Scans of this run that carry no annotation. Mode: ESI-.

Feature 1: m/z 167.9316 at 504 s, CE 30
'61.9883': 78, '76.9700': 15, '82.9541': 100, '84.9511': 8, '94.9806': 8, '125.0970': 15, '149.0093': 15, '150.9888': 7, '153.0063': 5, '166.0508': 6

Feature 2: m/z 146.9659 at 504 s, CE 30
'61.9883': 100

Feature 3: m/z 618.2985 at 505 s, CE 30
'61.9883': 100, '226.9867': 8, '227.9868': 5, '228.9840': 6, '466.2542': 4

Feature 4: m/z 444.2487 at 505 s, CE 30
'59.0137': 4, '359.1536': 100, '360.1548': 38, '361.1518': 19, '427.2160': 48, '428.2175': 20, '429.2166': 8, '444.2481': 4

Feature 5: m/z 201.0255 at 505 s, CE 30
'59.0138': 100, '157.0355': 7, '159.0147': 4, '199.1701': 6, '201.0253': 21

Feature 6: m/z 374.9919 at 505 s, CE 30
'59.0138': 40, '61.9882': 6, '174.9922': 19, '217.0027': 100, '218.0061': 8, '226.9867': 8, '274.8817': 6, '314.8737': 10, '374.9919': 4

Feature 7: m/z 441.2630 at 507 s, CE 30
'59.0137': 5, '61.9884': 4, '359.1533': 100, '427.2156': 54

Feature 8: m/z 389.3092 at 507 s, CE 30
'59.0138': 100

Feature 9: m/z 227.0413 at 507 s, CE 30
'59.0138': 100, '167.0201': 4

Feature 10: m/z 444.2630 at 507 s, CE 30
'359.1534': 100, '360.1550': 40, '361.1523': 19, '427.2159': 48, '428.2180': 21, '429.2167': 10

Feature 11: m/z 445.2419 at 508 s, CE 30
'359.1536': 100, '360.1555': 83, '361.1516': 46, '362.1526': 9, '427.2156': 43, '428.2184': 39, '429.2159': 23, '430.2169': 7, '443.2467': 7

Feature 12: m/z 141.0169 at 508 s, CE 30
'59.0138': 100

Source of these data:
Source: Homo sapiens
Instrument: Thermo Q Exactive Orbitrap
Run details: clinical group: treatment-resistant depression; material: blood serum; chromatography: Reversed phase; ACQUITY UPLC BEH C18 (50 x 2.1 mm, 1.7 µm); sample source: Blood serum
Title: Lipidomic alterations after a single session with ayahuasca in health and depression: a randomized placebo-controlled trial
